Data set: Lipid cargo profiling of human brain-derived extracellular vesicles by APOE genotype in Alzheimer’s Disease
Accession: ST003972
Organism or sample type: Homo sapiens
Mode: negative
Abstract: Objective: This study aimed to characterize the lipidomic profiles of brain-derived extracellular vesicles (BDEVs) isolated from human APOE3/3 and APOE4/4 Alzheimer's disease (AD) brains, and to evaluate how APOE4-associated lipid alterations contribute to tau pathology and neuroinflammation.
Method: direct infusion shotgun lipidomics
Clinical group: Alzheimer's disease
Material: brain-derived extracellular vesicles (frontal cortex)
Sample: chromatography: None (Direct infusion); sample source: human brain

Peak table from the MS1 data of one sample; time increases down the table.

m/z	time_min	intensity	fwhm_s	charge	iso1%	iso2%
751.529	1.18	6.7e4	2	-	-	-
723.498	1.18	6.4e4	3	-	-	-
668.379	1.18	6.0e4	5	-	-	-
853.580	1.18	6.0e4	4	-	-	-
830.520	1.18	5.8e4	5	-	-	-
787.569	1.18	5.5e4	6	-	-	-
736.406	1.18	5.4e4	5	-	-	-
699.479	1.18	5.3e4	4	-	-	-
832.515	1.18	5.2e4	4	-	-	-
842.549	1.18	5.2e4	6	-	-	-
909.645	1.18	4.6e4	6	-	-	-
779.543	1.18	4.6e4	4	-	-	-
870.551	1.18	4.5e4	4	-	-	-
818.629	1.18	4.5e4	9	-	-	-
823.566	1.18	4.5e4	6	-	-	-
729.384	1.18	4.5e4	3	-	-	-
845.611	1.18	4.5e4	3	-	-	-
830.553	1.18	4.4e4	9	-	-	-
770.365	1.18	4.3e4	6	-	-	-
916.619	1.18	4.3e4	3	-	-	-
838.596	1.18	4.3e4	7	-	-	-
756.519	1.18	4.1e4	11	-	-	-
780.590	1.18	3.8e4	6	-	-	-
772.519	1.18	3.8e4	7	-	-	-
740.524	1.19	3.7e4	4	-	-	-
900.527	1.19	4.0e4	3	-	-	-
823.628	1.19	2.9e4	4	-	-	-
558.406	1.20	3.1e4	3	-	-	-
644.558	1.20	2.6e4	3	-	-	-
671.595	1.20	2.3e4	3	-	-	-
828.488	1.21	3.2e4	9	-	-	-
986.936	1.23	1.8e4	4	-	-	-
794.568	1.25	4.0e4	7	-	-	-
859.536	1.26	1.1e5	2	-	-	-
596.357	1.26	9.6e4	5	-	-	-
860.674	1.26	6.8e4	9	-	-	-
781.521	1.26	5.0e4	6	-	-	-
744.954	1.26	4.7e4	21	-	-	-
839.641	1.26	4.3e4	3	-	-	-
700.602	1.26	4.2e4	6	-	-	-
868.608	1.26	4.1e4	5	-	-	-
711.981	1.26	3.8e4	6	-	-	-
879.671	1.26	3.7e4	3	-	-	-
782.567	1.26	3.4e4	3	-	-	-
659.947	1.26	3.3e4	3	-	-	-
776.962	1.26	3.3e4	6	-	-	-
753.505	1.26	3.3e4	6	-	-	-
715.570	1.26	3.8e4	4	-	-	-
910.466	1.26	3.5e4	6	-	-	-
787.856	1.27	3.8e4	5	-	-	-
623.529	1.27	2.0e4	4	-	-	-
648.392	1.28	3.4e4	4	-	-	-
564.585	1.28	2.8e4	4	-	-	-
775.533	1.30	1.1e5	3	-	-	-
847.663	1.30	5.3e4	8	-	-	-
696.374	1.30	4.7e4	8	-	-	-
592.949	1.30	4.5e4	5	-	-	-
936.843	1.30	4.0e4	12	-	-	-
811.569	1.30	3.5e4	4	-	-	-
603.532	1.30	3.4e4	12	-	-	-
575.445	1.30	3.4e4	3	-	-	-
688.267	1.31	4.1e4	10	-	-	-
561.108	1.31	2.6e4	7	-	-	-
649.401	1.32	4.0e4	6	-	-	-
687.274	1.32	1.8e4	5	-	-	-
892.645	1.34	1.0e5	2	-	-	-
934.540	1.34	7.3e4	3	-	-	-
863.613	1.34	4.8e4	6	-	-	-
620.357	1.34	4.8e4	4	-	-	-
819.553	1.34	4.2e4	8	-	-	-
855.506	1.34	3.7e4	6	-	-	-
919.675	1.34	3.6e4	6	-	-	-
681.525	1.34	3.5e4	4	-	-	-
920.945	1.35	3.0e4	4	-	-	-
619.416	1.37	1.0e5	10	-	-	-
934.943	1.37	5.6e4	13	-	-	-
692.944	1.37	5.2e4	5	-	-	-
727.474	1.37	4.6e4	6	-	-	-
609.950	1.37	4.1e4	10	-	-	-
916.620	1.37	3.9e4	4	-	-	-
676.949	1.37	3.8e4	3	-	-	-
830.552	1.37	3.8e4	9	-	-	-
843.632	1.37	3.7e4	3	-	-	-
562.588	1.38	5.2e4	24	-	-	-
560.591	1.39	5.4e4	23	-	-	-
940.831	1.40	5.2e4	15	-	-	-
699.479	1.40	3.9e4	5	-	-	-
900.527	1.40	3.7e4	4	-	-	-
727.529	1.40	3.5e4	9	-	-	-
745.523	1.40	3.5e4	4	-	-	-
581.435	1.40	3.3e4	10	-	-	-
557.321	1.41	2.5e4	4	-	-	-
850.524	1.42	6.3e4	5	-	-	-
558.594	1.42	4.6e4	15	-	-	-
729.384	1.42	4.2e4	7	-	-	-
608.321	1.42	4.2e4	8	-	-	-
860.943	1.43	1.3e5	24	-	-	-
738.505	1.43	1.2e5	2	-	-	-
558.333	1.43	1.0e5	9	-	-	-
804.540	1.43	1.0e5	3	-	-	-
882.513	1.43	8.4e4	5	-	-	-
826.491	1.43	7.5e4	16	-	-	-
836.945	1.43	7.4e4	6	-	-	-
711.479	1.43	6.6e4	7	-	-	-
819.616	1.43	6.4e4	5	-	-	-
754.517	1.43	6.2e4	3	-	-	-
592.950	1.43	5.9e4	7	-	-	-
788.583	1.43	5.8e4	4	-	-	-
781.521	1.43	5.8e4	4	-	-	-
828.540	1.43	5.8e4	6	-	-	-
728.525	1.43	5.8e4	5	-	-	-
804.516	1.43	5.5e4	8	-	-	-
701.495	1.43	5.3e4	4	-	-	-
714.501	1.43	5.2e4	7	2	86	-
847.627	1.43	5.1e4	3	-	-	-
866.659	1.43	4.9e4	6	-	-	-
823.629	1.43	4.9e4	8	-	-	-
879.671	1.43	4.5e4	4	-	-	-
830.519	1.43	4.4e4	7	-	-	-
688.266	1.43	4.3e4	3	-	-	-
779.522	1.43	4.3e4	6	-	-	-
660.236	1.43	4.2e4	4	-	-	-
587.319	1.43	4.0e4	7	-	-	-
772.522	1.43	4.0e4	4	-	-	-
723.479	1.43	4.0e4	16	-	-	-
601.323	1.43	4.0e4	13	-	-	-
780.591	1.43	3.8e4	4	-	-	-
632.492	1.43	3.5e4	4	-	-	-
792.938	1.44	4.8e4	5	-	-	-
682.508	1.45	2.3e4	6	-	-	-
794.568	1.46	4.7e4	4	-	-	-
626.952	1.46	3.0e4	3	-	-	-
986.938	1.46	2.5e4	4	-	-	-
894.946	1.46	2.5e4	5	-	-	-
805.542	1.46	2.5e4	3	-	-	-
623.529	1.47	2.6e4	4	-	-	-
827.494	1.48	3.0e4	4	-	-	-
697.611	1.48	2.6e4	2	-	-	-
686.270	1.52	1.3e5	5	-	-	-
841.580	1.52	1.3e5	3	-	-	-
921.852	1.52	1.2e5	5	-	-	-
892.534	1.52	1.1e5	4	-	-	-
819.519	1.52	1.0e5	3	-	-	-
724.989	1.52	1.0e5	3	2	134	-
760.949	1.52	9.6e4	9	-	-	-
803.527	1.52	9.4e4	5	-	-	-
748.501	1.52	9.1e4	5	-	-	-
742.333	1.52	9.0e4	5	-	-	-
892.931	1.52	8.8e4	4	-	-	-
836.620	1.52	8.5e4	3	-	-	-
910.940	1.52	8.3e4	4	-	-	-
822.529	1.52	7.9e4	5	-	-	-
651.476	1.52	7.7e4	5	-	-	-
842.627	1.52	7.6e4	8	-	-	-
694.475	1.52	7.6e4	8	-	-	-
850.524	1.52	7.5e4	4	-	-	-
856.536	1.52	7.3e4	7	-	-	-
599.321	1.52	7.0e4	3	-	-	-
799.566	1.52	5.7e4	10	-	-	-
866.659	1.52	5.6e4	7	-	-	-
826.560	1.52	5.5e4	5	-	-	-
563.335	1.52	5.3e4	5	-	-	-
839.641	1.52	5.1e4	17	-	-	-
811.569	1.52	5.0e4	10	-	-	-
638.368	1.52	4.8e4	7	-	-	-
652.384	1.52	4.5e4	7	-	-	-
753.505	1.52	4.2e4	6	-	-	-
937.942	1.52	4.2e4	3	-	-	-
770.365	1.52	4.1e4	6	-	-	-
889.673	1.53	1.3e5	7	-	-	-
833.519	1.53	1.3e5	2	-	-	-
862.554	1.53	1.3e5	2	-	-	-
913.582	1.53	1.3e5	4	-	-	-
803.564	1.53	1.3e5	4	-	-	-
835.627	1.53	1.2e5	4	-	-	-
846.660	1.53	1.1e5	5	-	-	-
809.517	1.53	1.1e5	3	-	-	-
917.541	1.53	1.0e5	3	-	-	-
795.598	1.53	9.9e4	5	1	49	-
580.326	1.53	9.8e4	4	-	-	-
930.635	1.53	9.8e4	2	-	-	-
818.550	1.53	9.7e4	5	1	54	-
674.268	1.53	9.6e4	5	-	-	-
932.524	1.53	9.6e4	5	-	-	-
845.567	1.53	9.4e4	4	-	-	-
712.487	1.53	9.4e4	2	2	84	-
619.918	1.53	9.2e4	9	-	-	-
780.517	1.53	9.2e4	3	-	-	-
862.609	1.53	9.1e4	5	-	-	-
772.551	1.53	9.1e4	3	-	-	-
778.517	1.53	9.0e4	4	-	-	-
636.352	1.53	8.9e4	8	-	-	-
713.997	1.53	8.8e4	3	-	-	-
874.609	1.53	8.7e4	5	-	-	-
901.547	1.53	8.6e4	3	1	74	-
826.516	1.53	8.5e4	5	-	-	-
798.530	1.53	8.4e4	2	-	-	-
582.284	1.53	7.9e4	5	-	-	-
641.351	1.53	7.8e4	3	-	-	-
752.559	1.53	7.8e4	4	-	-	-
840.533	1.53	7.7e4	5	-	-	-
744.519	1.53	7.7e4	5	-	-	-
821.535	1.53	7.6e4	5	-	-	-
949.530	1.53	7.5e4	5	-	-	-
794.951	1.53	7.4e4	5	-	-	-
817.504	1.53	7.0e4	8	-	-	-
763.570	1.53	6.9e4	4	-	-	-
835.569	1.53	6.8e4	2	-	-	-
898.509	1.53	6.8e4	6	-	-	-
603.477	1.53	6.8e4	5	-	-	-
778.539	1.53	6.6e4	3	-	-	-
878.668	1.53	6.4e4	7	-	-	-
614.529	1.53	6.3e4	4	-	-	-
865.503	1.53	6.1e4	3	-	-	-
845.631	1.53	5.9e4	5	-	-	-
812.509	1.53	5.6e4	7	-	-	-
800.508	1.53	5.6e4	13	-	-	-
668.379	1.53	5.4e4	10	-	-	-
622.372	1.53	5.3e4	5	-	-	-
846.623	1.53	5.3e4	5	-	-	-
660.236	1.53	5.2e4	5	-	-	-
559.953	1.53	5.0e4	4	-	-	-
919.675	1.53	4.7e4	6	-	-	-
855.506	1.53	4.6e4	9	-	-	-
872.640	1.53	4.5e4	8	-	-	-
723.518	1.53	4.4e4	5	-	-	-
826.583	1.53	4.3e4	6	-	-	-
844.948	1.53	4.1e4	23	-	-	-
580.362	1.53	4.0e4	3	-	-	-
894.945	1.53	4.0e4	12	-	-	-
592.362	1.53	4.0e4	3	-	-	-
910.466	1.53	3.2e4	8	-	-	-
601.323	1.53	3.0e4	5	-	-	-
727.475	1.54	3.6e4	6	-	-	-
843.596	1.56	1.0e5	7	-	-	-
804.540	1.56	9.8e4	8	-	-	-
935.671	1.56	9.7e4	5	-	-	-
658.572	1.56	7.7e4	11	-	-	-
781.537	1.56	7.1e4	5	-	-	-
830.520	1.56	6.4e4	8	-	-	-
875.613	1.56	5.3e4	8	-	-	-
726.481	1.56	5.2e4	15	-	-	-
650.368	1.56	5.1e4	7	-	-	-
859.628	1.56	4.8e4	6	-	-	-
709.442	1.56	4.6e4	11	-	-	-
899.530	1.56	4.4e4	4	-	-	-
782.568	1.56	4.3e4	8	-	-	-
944.805	1.56	4.2e4	4	-	-	-
827.521	1.56	4.1e4	15	-	-	-
561.108	1.60	2.3e4	9	-	-	-
887.612	1.60	1.3e5	3	-	-	-
767.543	1.60	1.2e5	2	-	-	-
556.317	1.60	1.2e5	3	-	-	-
738.505	1.60	1.2e5	2	-	-	-
808.527	1.60	1.1e5	3	-	-	-
861.662	1.60	1.1e5	3	-	-	-
894.625	1.60	1.1e5	2	-	-	-
900.624	1.60	1.1e5	3	1	73	-
558.284	1.60	1.1e5	3	-	-	-
973.839	1.60	1.0e5	3	-	-	-
619.416	1.60	1.0e5	2	-	-	-
604.516	1.60	1.0e5	9	-	-	-
721.503	1.60	1.0e5	2	-	-	-
834.565	1.60	1.0e5	2	-	-	-
724.487	1.60	1.0e5	5	-	-	-
765.553	1.60	9.3e4	2	-	-	-
876.937	1.60	9.3e4	8	-	-	-
752.560	1.60	8.8e4	3	-	-	-
922.658	1.60	8.8e4	8	-	-	-
820.514	1.60	8.2e4	3	1	65	-
901.546	1.60	8.2e4	3	-	-	-
782.532	1.60	7.9e4	3	-	-	-
873.679	1.60	7.4e4	8	-	-	-
814.525	1.60	7.2e4	3	-	-	-
627.532	1.60	6.7e4	12	-	-	-
872.842	1.60	6.4e4	7	-	-	-
807.503	1.60	6.3e4	3	-	-	-
757.503	1.60	5.5e4	3	-	-	-
770.364	1.60	5.4e4	2	-	-	-
940.831	1.60	5.4e4	4	-	-	-
863.612	1.60	5.2e4	2	-	-	-
745.523	1.60	5.1e4	4	-	-	-
756.519	1.60	5.1e4	3	-	-	-
807.537	1.60	5.0e4	9	-	-	-
832.514	1.60	5.0e4	8	-	-	-
881.520	1.60	4.9e4	5	-	-	-
986.936	1.60	4.7e4	4	-	-	-
780.590	1.60	4.4e4	6	-	-	-
696.374	1.60	4.1e4	2	-	-	-
710.623	1.60	4.0e4	13	3	139	-
860.674	1.60	3.8e4	5	-	-	-
737.511	1.60	3.8e4	10	-	-	-
771.518	1.61	1.3e5	3	-	-	-
791.542	1.61	1.3e5	3	-	-	-
859.535	1.61	1.1e5	2	1	50	-
850.636	1.61	1.1e5	3	1	66	-
769.571	1.61	1.1e5	3	-	-	-
818.532	1.61	1.0e5	3	1	50	-
844.609	1.61	9.9e4	2	-	-	-
822.634	1.61	9.7e4	3	-	-	-
754.539	1.61	8.7e4	4	-	-	-
930.636	1.61	8.4e4	2	1	52	-
976.931	1.61	8.3e4	9	-	-	-
988.846	1.61	7.9e4	7	-	-	-
769.502	1.61	7.8e4	2	-	-	-
564.330	1.61	7.8e4	2	-	-	-
837.583	1.61	7.8e4	3	-	-	-
943.803	1.61	7.4e4	3	-	-	-
880.499	1.61	7.4e4	4	-	-	-
660.554	1.61	7.2e4	5	-	-	-
794.568	1.61	7.2e4	3	-	-	-
743.488	1.61	6.9e4	9	-	-	-
784.510	1.61	6.5e4	8	-	-	-
772.536	1.61	6.0e4	7	-	-	-
795.519	1.61	6.0e4	6	-	-	-
865.504	1.61	5.9e4	4	-	-	-
726.947	1.61	5.8e4	5	-	-	-
653.492	1.61	5.8e4	8	-	-	-
856.498	1.61	5.7e4	7	-	-	-
655.564	1.61	5.7e4	4	-	-	-
728.525	1.61	5.5e4	5	-	-	-
592.363	1.61	5.1e4	4	-	-	-
900.527	1.61	5.1e4	4	-	-	-
842.550	1.61	4.9e4	8	-	-	-
827.493	1.61	4.6e4	5	-	-	-
768.958	1.61	4.4e4	6	-	-	-
841.537	1.61	4.1e4	4	-	-	-
697.610	1.61	3.9e4	3	-	-	-
792.938	1.67	2.8e4	6	-	-	-
681.524	1.67	2.7e4	5	-	-	-
792.955	1.67	2.6e4	5	-	-	-
601.461	1.67	2.2e4	4	-	-	-
699.981	1.68	2.2e4	3	-	-	-
827.521	1.69	2.3e4	3	-	-	-
580.363	1.69	1.9e4	4	-	-	-
727.005	1.72	1.2e5	4	-	-	-
738.504	1.72	8.4e4	3	-	-	-
795.519	1.72	5.5e4	3	-	-	-
769.503	1.72	5.4e4	4	-	-	-
650.368	1.72	5.0e4	11	-	-	-
752.536	1.72	5.0e4	7	-	-	-
736.405	1.72	4.5e4	6	-	-	-
798.565	1.72	4.4e4	3	-	-	-
949.567	1.72	4.4e4	6	-	-	-
902.546	1.72	4.2e4	6	-	-	-
772.522	1.72	4.1e4	5	-	-	-
682.508	1.72	3.7e4	7	-	-	-
729.384	1.72	3.6e4	3	-	-	-
825.580	1.73	1.1e5	3	-	-	-
744.519	1.73	9.0e4	3	1	48	-
845.567	1.73	8.2e4	5	-	-	-
800.508	1.73	5.5e4	3	-	-	-
818.583	1.73	5.0e4	18	-	-	-
737.510	1.73	3.0e4	4	-	-	-
877.674	1.74	1.3e5	3	-	-	-
619.417	1.74	1.1e5	3	-	-	-
877.629	1.74	1.1e5	3	-	-	-
556.318	1.74	1.1e5	6	1	30	-
818.549	1.74	1.0e5	3	-	-	-
932.524	1.74	1.0e5	3	-	-	-
900.624	1.74	1.0e5	3	-	-	-
894.626	1.74	9.9e4	3	-	-	-
558.333	1.74	9.5e4	3	-	-	-
892.534	1.74	9.2e4	3	-	-	-
779.581	1.74	8.8e4	3	-	-	-
874.609	1.74	8.8e4	5	-	-	-
795.598	1.74	8.8e4	6	1	47	-
754.539	1.74	8.4e4	3	-	-	-
892.645	1.74	8.2e4	3	-	-	-
917.541	1.74	7.8e4	4	-	-	-
659.520	1.74	7.4e4	3	-	-	-
608.321	1.74	6.5e4	3	-	-	-
594.379	1.74	6.2e4	3	-	-	-
752.560	1.74	6.2e4	3	-	-	-
880.498	1.74	6.0e4	13	-	-	-
807.552	1.74	6.0e4	3	-	-	-
694.475	1.74	5.9e4	5	-	-	-
817.505	1.74	5.8e4	5	-	-	-
676.950	1.74	5.6e4	3	-	-	-
856.499	1.74	5.6e4	6	-	-	-
911.565	1.74	5.4e4	18	-	-	-
763.570	1.74	5.3e4	6	-	-	-
853.580	1.74	5.3e4	8	-	-	-
754.517	1.74	5.0e4	2	-	-	-
781.538	1.74	5.0e4	6	-	-	-
788.583	1.74	4.9e4	5	-	-	-
592.362	1.74	4.5e4	4	-	-	-
876.590	1.74	4.5e4	4	-	-	-
772.535	1.74	4.4e4	3	-	-	-
674.368	1.74	3.9e4	6	-	-	-
868.536	1.74	3.8e4	3	-	-	-
558.594	1.74	4.8e4	9	-	-	-
696.374	1.76	5.2e4	14	-	-	-
622.373	1.76	5.1e4	11	-	-	-
852.577	1.77	1.3e5	3	-	-	-
771.518	1.77	1.3e5	3	-	-	-
836.580	1.77	1.3e5	6	-	-	-
841.581	1.77	1.2e5	3	-	-	-
877.629	1.77	1.2e5	2	-	-	-
818.550	1.77	1.1e5	6	1	26	-
